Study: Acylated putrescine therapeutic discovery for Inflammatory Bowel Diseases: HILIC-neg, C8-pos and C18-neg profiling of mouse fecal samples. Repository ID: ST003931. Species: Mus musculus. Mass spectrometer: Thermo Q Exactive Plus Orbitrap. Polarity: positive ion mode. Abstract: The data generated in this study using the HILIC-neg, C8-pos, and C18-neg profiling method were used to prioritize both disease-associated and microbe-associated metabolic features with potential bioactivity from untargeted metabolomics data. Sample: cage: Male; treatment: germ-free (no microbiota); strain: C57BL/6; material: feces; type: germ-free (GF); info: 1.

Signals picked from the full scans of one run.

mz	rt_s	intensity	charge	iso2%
449.154	29	9.4e5	-	-
238.067	31	3.4e5	-	-
450.157	33	2.3e5	-	-
251.160	34	1.2e6	1	-
297.107	34	4.8e5	1	-
294.167	34	3.6e5	1	-
364.121	34	5.9e5	1	-
252.045	34	5.6e5	1	-
364.100	34	4.3e5	-	-
415.151	34	2.9e5	-	-
381.148	34	2.6e5	-	-
626.240	34	2.2e5	1	-
380.095	34	2.1e5	-	-
357.249	34	6.3e5	1	-
244.140	35	7.0e5	1	-
346.090	35	6.3e5	-	-
319.150	35	4.8e5	1	-
303.155	35	4.7e5	-	-
262.069	35	3.7e5	-	-
395.179	35	2.0e5	-	-
236.079	35	1.8e5	-	-
328.079	35	7.9e5	1	-
220.105	35	7.3e5	1	-
255.134	35	4.9e5	1	-
309.165	35	4.3e5	1	-
333.165	35	3.8e5	1	-
226.951	35	3.8e5	-	-
319.161	35	3.7e5	-	-
851.264	35	3.5e5	1	15
332.131	35	2.9e5	-	-
474.158	35	2.6e5	1	-
225.132	35	2.5e5	-	-
308.134	35	2.3e5	1	-
363.176	35	2.0e5	-	-
705.185	35	1.8e5	-	-
492.169	35	1.8e5	-	-
240.967	35	1.8e5	-	-
381.079	35	1.0e6	1	6
222.019	35	1.0e6	-	-
228.146	35	7.7e5	-	-
227.079	35	4.6e5	1	-
301.150	35	4.1e5	-	-
258.156	35	4.0e5	1	-
846.309	35	3.9e5	1	11
282.120	35	3.8e5	-	-
243.112	35	3.8e5	-	-
299.121	35	3.5e5	-	-
507.130	35	3.4e5	-	-
287.117	35	3.3e5	-	-
288.107	35	2.2e5	-	-
282.049	35	2.0e5	-	-
351.160	35	1.8e5	-	-
433.093	35	1.8e5	-	-
280.091	35	8.4e5	-	-
417.160	35	6.5e5	-	-
255.107	35	4.1e5	-	-
497.148	35	2.8e5	-	-
622.199	35	2.6e5	-	-
314.121	35	2.3e5	-	-
337.110	35	2.2e5	-	-
343.123	36	1.0e6	1	5
236.149	36	8.7e5	1	-
505.176	36	7.3e5	1	-
266.075	36	6.5e5	-	-
509.148	36	6.3e5	1	-
307.100	36	2.7e5	-	-
258.131	36	2.4e5	-	-
313.137	36	2.3e5	-	-
447.159	36	8.1e5	1	-
585.117	36	6.1e5	1	37
363.069	36	5.2e5	-	-
289.091	36	2.6e5	-	-
446.152	36	2.5e5	-	-
504.178	36	2.0e5	-	-
460.146	36	1.9e5	-	-
389.192	36	9.7e5	1	-
342.140	36	8.6e5	1	-
356.218	36	8.0e5	-	-
335.095	36	4.2e5	-	-
373.197	36	3.5e5	-	-
393.169	36	2.8e5	-	-
267.109	36	2.5e5	-	-
620.240	36	2.1e5	-	-
271.165	36	2.1e5	-	-
264.095	36	2.1e5	-	-
300.129	36	2.0e5	-	-
492.193	36	2.0e5	-	-
425.177	36	1.8e5	-	-
264.144	37	1.0e6	-	-
437.127	37	6.1e5	1	-
342.155	37	3.6e5	-	-
330.155	37	3.1e5	-	-
246.134	37	3.1e5	-	-
230.186	37	2.8e5	-	-
290.123	37	2.7e5	-	-
242.102	37	2.3e5	-	-
282.095	37	2.1e5	-	-
370.197	37	1.8e5	-	-
292.202	37	1.8e5	-	-
398.229	37	9.4e5	1	-
289.139	37	7.2e5	-	-
266.186	37	5.1e5	-	-
320.171	37	4.9e5	-	-
269.150	37	4.8e5	-	-
305.134	37	4.3e5	-	-
299.160	37	3.7e5	-	-
274.092	37	3.3e5	-	-
274.140	37	3.1e5	-	-
283.165	37	2.9e5	-	-
371.181	37	2.9e5	-	-
313.176	37	2.8e5	-	-
303.119	37	2.8e5	-	-
253.155	37	2.6e5	-	-
272.113	37	2.6e5	-	-
244.129	37	2.4e5	-	-
293.084	37	2.3e5	-	-
283.140	37	2.0e5	-	-
539.323	37	1.0e6	1	-
291.134	37	9.4e5	1	-
305.085	37	8.8e5	-	-
354.155	37	6.6e5	-	-
295.127	37	6.6e5	-	-
256.177	37	6.4e5	1	-
226.155	37	5.7e5	-	-
511.292	37	5.2e5	1	-
300.144	37	4.9e5	-	-
291.070	37	3.9e5	-	-
284.197	37	3.8e5	-	-
333.144	37	3.7e5	-	-
487.166	37	3.3e5	-	-
334.176	37	3.2e5	-	-
294.181	37	3.1e5	-	-
655.334	37	3.1e5	1	-
224.113	37	2.6e5	-	-
287.142	37	2.6e5	-	-
276.158	37	2.6e5	-	-
285.101	37	2.5e5	-	-
337.176	37	2.4e5	-	-
509.276	37	2.3e5	-	-
285.144	37	2.2e5	-	-
327.096	37	2.2e5	-	-
382.234	37	1.9e5	-	-
247.079	37	1.9e5	-	-
341.171	37	1.9e5	-	-
460.221	37	6.2e5	1	-
304.166	37	2.8e5	-	-
396.213	37	2.6e5	-	-
259.129	37	2.4e5	-	-
291.163	37	2.3e5	-	-
287.074	37	2.1e5	-	-
267.059	37	2.0e5	-	-
271.122	38	1.0e6	-	-
244.079	38	5.6e5	-	-
242.158	38	4.9e5	-	-
354.202	38	4.8e5	-	-
353.171	38	2.6e5	-	-
312.144	38	2.3e5	-	-
268.137	38	2.1e5	-	-
320.097	38	3.4e5	-	-
293.111	38	2.4e5	-	-
269.113	38	2.3e5	-	-
359.181	38	2.3e5	-	-
407.116	38	2.2e5	-	-
375.213	38	2.0e5	-	-
281.186	38	3.5e5	-	-
259.079	38	3.4e5	-	-
334.093	38	2.6e5	-	-
271.140	38	6.9e5	-	-
275.075	38	3.3e5	-	-
268.118	38	3.2e5	-	-
273.144	38	2.8e5	-	-
252.084	39	3.9e5	-	-
234.085	39	2.4e5	-	-
286.069	40	2.3e5	-	-
281.150	40	8.0e5	-	-
355.161	40	6.9e5	-	-
319.128	40	6.2e5	1	-
423.148	40	4.1e5	-	-
248.101	40	4.0e5	-	-
266.123	40	3.5e5	-	-
245.095	40	2.9e5	-	-
265.080	40	5.0e5	-	-
267.078	40	2.8e5	-	-
230.102	40	7.8e5	-	-
249.085	40	3.2e5	-	-
312.112	41	8.5e5	-	-
236.092	41	5.9e5	-	-
275.139	41	5.1e5	-	-
636.271	41	4.0e5	-	-
307.165	41	3.7e5	-	-
334.213	41	3.3e5	-	-
305.161	41	2.5e5	-	-
336.228	41	2.4e5	-	-
251.101	41	2.0e5	-	-
272.125	41	1.8e5	-	-
322.213	41	1.0e6	-	-
310.176	41	9.4e5	-	-
279.134	41	6.8e5	1	-
367.150	41	4.6e5	-	-
368.218	41	4.6e5	-	-
